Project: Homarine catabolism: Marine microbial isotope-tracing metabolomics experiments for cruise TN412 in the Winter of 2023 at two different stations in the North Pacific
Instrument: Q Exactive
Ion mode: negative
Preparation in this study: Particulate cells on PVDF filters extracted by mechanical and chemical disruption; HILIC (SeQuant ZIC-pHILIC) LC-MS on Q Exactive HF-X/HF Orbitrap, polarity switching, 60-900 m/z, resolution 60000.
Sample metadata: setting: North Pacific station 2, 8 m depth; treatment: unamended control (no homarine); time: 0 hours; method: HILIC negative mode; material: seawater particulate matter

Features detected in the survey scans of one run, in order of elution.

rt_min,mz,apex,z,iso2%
19.75,241.923,4.3e4,-,-
19.76,61.001,2.4e5,-,-
19.76,212.017,3.9e4,-,-
19.81,199.073,4.5e4,-,-
19.81,112.998,4.3e4,-,-
19.81,101.034,4.0e4,-,-
19.84,89.013,1.8e5,-,-
19.84,73.016,6.4e4,-,-
19.84,147.056,5.7e4,-,-
19.84,122.071,5.7e4,-,-
19.84,129.055,4.2e4,-,-
19.86,76.987,2.2e5,-,-
19.86,178.915,5.1e4,-,-
19.86,219.088,4.8e4,-,-
19.87,128.034,3.8e4,-,-
19.89,119.035,4.7e4,-,-
19.90,117.019,6.4e4,-,-
19.90,96.044,5.2e4,-,-
19.90,108.044,4.4e4,-,-
19.90,88.003,4.4e4,-,-
19.90,167.057,4.0e4,-,-
19.92,189.041,4.2e4,-,-
19.92,264.412,3.9e4,-,-
19.96,141.030,4.1e4,-,-
19.98,171.138,5.3e4,-,-
19.98,199.073,5.3e4,-,-
19.98,203.057,4.5e4,-,-
19.98,229.084,4.0e4,-,-
19.98,190.062,4.0e4,-,-
19.98,164.065,3.8e4,-,-
20.00,61.027,7.0e4,-,-
20.00,271.901,4.4e4,-,-
20.03,172.070,4.4e4,-,-
20.03,198.956,4.2e4,-,-
20.03,112.984,4.2e4,-,-
20.04,117.019,6.1e4,-,-
20.06,61.036,7.6e4,-,-
20.06,93.018,4.0e4,-,-
20.07,218.068,3.9e4,-,-
20.09,61.017,2.5e5,-,-
20.10,207.953,7.8e4,-,-
20.12,61.002,2.0e5,-,-
20.12,226.073,4.3e4,-,-
20.12,157.011,3.9e4,-,-
20.12,355.871,3.8e4,-,-
20.15,61.001,3.5e5,-,-
20.15,61.027,5.9e4,-,-
20.15,164.939,5.3e4,-,-
20.15,271.901,4.4e4,-,-
20.15,95.979,4.4e4,-,-
20.17,93.008,3.3e5,-,-
20.17,210.078,8.5e4,-,-
20.17,185.046,4.3e4,-,-
20.17,239.105,4.0e4,-,-
20.17,240.089,3.8e4,-,-
20.17,92.013,3.8e4,-,-
20.18,177.041,6.3e4,-,-
20.20,124.051,3.8e5,-,-
20.20,139.050,1.2e5,-,-
20.20,94.004,1.1e5,-,-
20.20,84.027,9.2e4,-,-
20.20,151.050,9.1e4,-,-
20.20,162.078,9.1e4,-,-
20.20,168.041,6.1e4,-,-
20.20,230.105,5.6e4,-,-
20.20,85.003,5.2e4,-,-
20.20,99.055,4.9e4,-,-
20.20,214.933,4.9e4,-,-
20.20,217.073,4.8e4,-,-
20.20,153.066,4.5e4,-,-
20.20,243.100,4.1e4,-,-
20.21,86.024,3.4e5,-,-
20.21,149.046,2.2e5,-,-
20.21,174.078,8.3e4,-,-
20.21,199.073,4.7e4,-,-
20.21,69.016,4.5e4,-,-
20.21,170.046,4.3e4,-,-
20.21,125.071,4.2e4,-,-
20.21,197.083,4.0e4,-,-
20.23,156.056,7.7e4,-,-
20.23,229.084,4.2e4,-,-
20.24,117.020,7.5e4,-,-
20.24,242.105,4.6e4,-,-
20.27,61.017,2.2e5,-,-
20.27,131.043,3.9e4,-,-
20.29,123.019,1.1e5,-,-
20.29,115.050,4.3e4,-,-
20.29,230.068,4.3e4,-,-
20.29,241.084,4.0e4,-,-
20.29,224.094,3.9e4,-,-
20.31,123.030,5.3e4,-,-
20.31,151.039,3.8e4,-,-
20.32,115.014,6.4e4,-,-
20.32,164.065,4.6e4,-,-
20.32,124.014,4.4e4,-,-
20.32,135.038,4.3e4,-,-
20.32,123.038,3.8e4,-,-
20.34,93.033,1.6e5,-,-
20.37,222.930,7.8e4,-,-
20.37,112.003,3.8e4,-,-
20.38,160.062,9.6e4,-,-
20.40,61.027,6.7e4,-,-
20.40,182.056,5.7e4,-,-
20.40,115.050,4.8e4,-,-
20.40,272.924,4.7e4,-,-
20.40,348.881,3.9e4,-,-
20.41,256.947,5.5e4,-,-
20.41,61.004,4.7e4,-,-
20.44,85.003,5.9e4,-,-
20.44,261.913,4.0e4,-,-
20.49,128.034,3.8e4,-,-
20.51,193.972,3.9e4,-,-
20.52,61.001,2.0e5,-,-
20.52,89.023,4.9e4,-,-
20.52,250.922,4.1e4,-,-
20.52,212.017,3.8e4,-,-
20.54,200.094,7.8e4,-,-
20.54,148.062,5.5e4,-,-
20.54,230.068,5.1e4,-,-
20.54,198.955,4.3e4,-,-
20.54,98.966,4.3e4,-,-
20.54,146.024,4.1e4,-,-
20.55,61.017,3.1e5,-,-
20.57,61.017,2.7e5,-,-
20.57,249.970,5.5e4,-,-
20.57,166.952,5.0e4,-,-
20.57,211.912,4.8e4,-,-
20.58,215.009,5.4e4,-,-
20.61,61.115,1.5e5,-,-
20.61,101.023,1.3e5,-,-
20.63,96.959,1.5e5,-,-
20.63,121.059,5.4e4,-,-
20.63,255.100,5.1e4,-,-
20.63,91.031,4.4e4,-,-
20.63,119.048,4.3e4,-,-
20.63,145.040,3.8e4,-,-
20.68,117.020,9.8e4,-,-
20.68,71.013,5.0e4,-,-
20.68,155.035,5.0e4,-,-
20.68,131.043,3.9e4,-,-
20.69,110.035,4.1e5,-,-
20.69,138.066,2.3e5,-,-
20.69,96.056,1.5e5,-,-
20.69,134.071,1.5e5,-,-
20.69,104.024,1.2e5,-,-
20.69,107.037,7.4e4,-,-
20.69,116.034,5.6e4,-,-
20.69,96.019,4.9e4,-,-
20.69,141.066,4.7e4,-,-
20.71,115.014,8.3e4,-,-
20.71,180.077,7.4e4,-,-
20.71,263.912,6.5e4,-,-
20.71,218.104,4.0e4,-,-
20.71,242.105,3.9e4,-,-
20.72,96.044,4.5e4,-,-
20.74,171.138,4.2e4,-,-
20.75,190.073,1.3e5,-,-
20.75,184.062,9.8e4,-,-
20.75,146.054,7.0e4,-,-
20.75,199.073,5.0e4,-,-
20.75,146.046,5.0e4,-,-
20.75,125.071,4.9e4,-,-
20.75,168.041,4.7e4,-,-
20.75,218.068,4.7e4,-,-
20.75,220.084,4.6e4,-,-
20.77,214.081,1.3e5,-,-
20.77,204.089,8.5e4,-,-
20.77,143.035,7.5e4,-,-
20.77,164.065,5.4e4,-,-
20.77,69.016,5.3e4,-,-
20.77,168.077,4.3e4,-,-
20.77,96.032,4.2e4,-,-
20.79,61.036,7.0e4,-,-
20.79,61.037,5.7e4,-,-
20.79,238.891,3.9e4,-,-
20.80,264.911,4.6e4,-,-
20.82,163.070,4.4e4,-,-
20.82,249.970,3.9e4,-,-
20.83,211.073,5.3e4,-,-
20.85,264.943,5.0e4,-,-
20.86,138.019,6.0e4,-,-
20.86,112.998,5.7e4,-,-
20.86,215.093,4.4e4,-,-
20.88,137.054,7.4e4,-,-
20.88,169.051,6.3e4,-,-
20.88,212.235,3.9e4,-,-
20.89,61.016,3.4e5,-,-
20.89,177.078,2.1e5,-,-
20.89,208.950,9.9e4,-,-
20.89,153.030,7.4e4,-,-
20.89,211.912,6.5e4,-,-
20.89,84.044,6.5e4,-,-
20.89,225.089,6.2e4,-,-
20.89,85.003,5.9e4,-,-
20.89,189.041,5.1e4,-,-
20.89,144.019,4.1e4,-,-
20.89,109.003,4.0e4,-,-
20.91,61.001,3.8e5,-,-
20.91,76.003,1.2e5,-,-
20.91,228.089,7.7e4,-,-
20.91,212.017,4.0e4,-,-
20.91,88.003,3.9e4,-,-
20.92,69.016,4.7e4,-,-
20.94,174.940,9.1e4,-,-
20.94,117.020,7.7e4,-,-
20.94,162.078,7.4e4,-,-
20.96,179.057,1.4e5,-,-
20.96,94.040,8.6e4,-,-
20.96,151.039,4.3e4,-,-
20.96,112.984,4.1e4,-,-
20.96,96.044,3.9e4,-,-
20.97,157.051,4.0e5,-,-
20.97,146.071,1.9e5,-,-
20.97,146.035,1.7e5,-,-
20.97,214.080,1.2e5,-,-
20.97,216.089,1.2e5,-,-
20.97,161.082,1.0e5,-,-
20.97,196.062,9.3e4,-,-
20.97,158.046,9.2e4,-,-
20.97,115.029,7.9e4,-,-
20.97,123.030,6.8e4,-,-
20.97,241.084,6.4e4,-,-
20.97,168.041,5.9e4,-,-
20.97,207.088,5.5e4,-,-
20.97,232.084,5.4e4,-,-
20.97,190.062,5.3e4,-,-
20.97,141.066,5.2e4,-,-
20.97,164.057,4.8e4,-,-
20.97,156.041,4.7e4,-,-
20.97,243.100,4.6e4,-,-
20.97,93.019,4.5e4,-,-
20.97,153.066,4.4e4,-,-
20.97,126.019,4.0e4,-,-
20.99,171.067,3.2e5,-,-
20.99,147.067,3.0e5,-,-
20.99,119.024,2.7e5,-,-
20.99,172.062,1.9e5,-,-
20.99,89.013,1.7e5,-,-
20.99,174.067,1.1e5,-,-
20.99,119.060,1.1e5,-,-
20.99,205.073,8.7e4,-,-
20.99,183.067,8.1e4,-,-
20.99,158.072,7.3e4,-,-
20.99,230.105,5.7e4,-,-
20.99,148.062,4.9e4,-,-
20.99,220.084,4.3e4,-,-
20.99,185.046,4.3e4,-,-
21.00,97.040,3.7e5,-,-
21.00,111.019,2.7e5,-,-
21.00,186.078,2.5e5,-,-
21.00,113.035,2.5e5,-,-
21.00,61.002,2.3e5,-,-
21.00,116.024,2.2e5,-,-
21.00,152.046,1.9e5,-,-
21.00,120.019,1.8e5,-,-
21.00,201.078,1.5e5,-,-
21.00,173.083,1.4e5,-,-
21.00,117.020,1.4e5,-,-
21.00,137.046,1.3e5,-,-
21.00,151.062,1.2e5,-,-
21.00,165.077,1.1e5,-,-
21.00,141.030,8.8e4,-,-
21.00,203.093,8.7e4,-,-
21.00,199.062,8.7e4,-,-
21.00,191.093,8.5e4,-,-
21.00,219.088,8.3e4,-,-
21.00,95.060,7.1e4,-,-
21.00,177.041,5.8e4,-,-
21.00,155.045,5.5e4,-,-
21.00,139.062,5.5e4,-,-
21.00,217.073,5.5e4,-,-
21.00,112.050,5.2e4,-,-
21.00,125.071,5.0e4,-,-
21.00,211.073,4.9e4,-,-
21.00,206.068,4.9e4,-,-
21.00,128.034,4.2e4,-,-
21.00,188.094,4.0e4,-,-
21.00,123.067,3.9e4,-,-
21.00,181.072,3.9e4,-,-
21.00,167.045,3.8e4,-,-
21.02,100.039,1.0e5,-,-
21.02,61.027,6.8e4,-,-
21.02,115.050,5.6e4,-,-
21.02,182.056,5.0e4,-,-
21.02,117.928,4.8e4,-,-
21.05,122.054,3.8e4,-,-
21.08,272.924,4.7e4,-,-
21.08,135.982,3.8e4,-,-
21.11,172.051,6.0e4,-,-
21.11,166.952,5.8e4,-,-
21.11,250.922,4.9e4,-,-
21.11,241.923,4.7e4,-,-
21.11,264.413,4.4e4,-,-
21.14,73.016,1.2e5,-,-
21.14,80.916,5.1e4,-,-
21.14,78.918,4.5e4,-,-
21.16,92.013,5.0e4,-,-
21.16,102.055,4.6e4,-,-
21.16,193.973,4.1e4,-,-
21.16,95.979,3.9e4,-,-
21.17,190.062,4.3e4,-,-
21.17,151.070,4.3e4,-,-
21.19,135.030,1.3e5,-,-
21.19,117.020,7.7e4,-,-
21.19,217.073,5.0e4,-,-
21.19,127.014,4.8e4,-,-
21.19,96.044,4.7e4,-,-
21.20,108.019,3.8e5,-,-
21.20,135.038,6.1e4,-,-
21.20,237.089,4.6e4,-,-
21.20,327.875,4.4e4,-,-
21.23,61.001,1.7e5,-,-
21.25,117.020,6.7e4,-,-
21.26,172.976,8.9e4,-,-
21.26,229.084,4.6e4,-,-
21.30,115.050,4.6e4,-,-
21.31,116.034,4.8e4,-,-
21.33,61.036,5.8e4,-,-
21.33,107.060,3.9e4,-,-
21.33,108.032,3.8e4,-,-
21.36,271.901,4.9e4,-,-
21.36,219.088,3.8e4,-,-
21.37,99.055,5.0e4,-,-
21.37,187.930,4.0e4,-,-
21.37,170.046,3.8e4,-,-
21.40,111.936,5.1e4,-,-
21.40,255.100,4.3e4,-,-
21.40,164.939,4.1e4,-,-
21.42,124.014,4.3e4,-,-
21.43,124.050,2.9e5,-,-
21.43,117.020,9.4e4,-,-
21.43,123.030,5.0e4,-,-
21.45,94.040,7.5e4,-,-
21.45,135.982,4.0e4,-,-
21.48,256.947,6.1e4,-,-
21.48,149.082,4.7e4,-,-
21.48,158.054,3.9e4,-,-
21.53,226.073,4.0e4,-,-
21.54,250.922,4.3e4,-,-
21.56,117.019,6.2e4,-,-
21.56,61.027,6.2e4,-,-
21.56,107.037,6.0e4,-,-
21.57,61.017,3.7e5,-,-
21.57,61.017,2.1e5,-,-
21.57,211.912,6.5e4,-,-
21.57,218.068,5.0e4,-,-
21.59,167.057,5.3e4,-,-
21.62,179.941,4.4e4,-,-
21.64,146.071,1.6e5,-,-
21.64,128.034,4.6e4,-,-
21.64,132.039,3.8e4,-,-
21.65,95.024,3.7e5,-,-
21.65,139.014,4.3e4,-,-
21.65,127.014,3.9e4,-,-
21.65,112.998,3.9e4,-,-
21.67,95.979,4.3e4,-,-
21.67,199.073,3.9e4,-,-
21.68,187.930,4.7e4,-,-
21.70,139.937,4.9e4,-,-
21.70,271.901,4.6e4,-,-
21.70,93.019,4.5e4,-,-
21.73,61.017,2.6e5,-,-
21.73,125.071,3.9e4,-,-
21.74,212.132,3.8e4,-,-
21.76,61.027,6.5e4,-,-
21.77,117.019,6.2e4,-,-
21.77,131.043,4.6e4,-,-
21.87,218.105,4.7e4,-,-
21.87,229.084,3.8e4,-,-
21.88,123.038,4.9e4,-,-
21.91,214.081,1.3e5,-,-
21.96,185.046,4.7e4,-,-
21.96,118.004,4.0e4,-,-
21.96,99.055,3.8e4,-,-
21.98,117.020,6.2e4,-,-
21.98,61.027,5.2e4,-,-
21.99,61.002,1.9e5,-,-
22.02,179.941,3.8e4,-,-
22.04,264.413,4.5e4,-,-
22.05,61.017,2.5e5,-,-
22.05,261.913,6.2e4,-,-
22.08,61.002,1.9e5,-,-
22.08,164.065,4.5e4,-,-
22.10,124.051,3.5e5,-,-
22.10,108.039,8.5e4,-,-
22.10,117.020,7.8e4,-,-
22.10,149.082,4.2e4,-,-
22.10,156.041,4.1e4,-,-
22.12,169.051,7.1e4,-,-
22.12,141.066,5.5e4,-,-
22.12,199.073,4.5e4,-,-
22.12,115.050,4.2e4,-,-
22.15,211.912,6.2e4,-,-
22.15,71.013,5.5e4,-,-
22.15,112.998,3.9e4,-,-
22.16,264.911,6.1e4,-,-
22.16,117.928,5.2e4,-,-
22.16,96.019,4.6e4,-,-
22.16,128.034,4.0e4,-,-
22.18,117.019,8.2e4,-,-
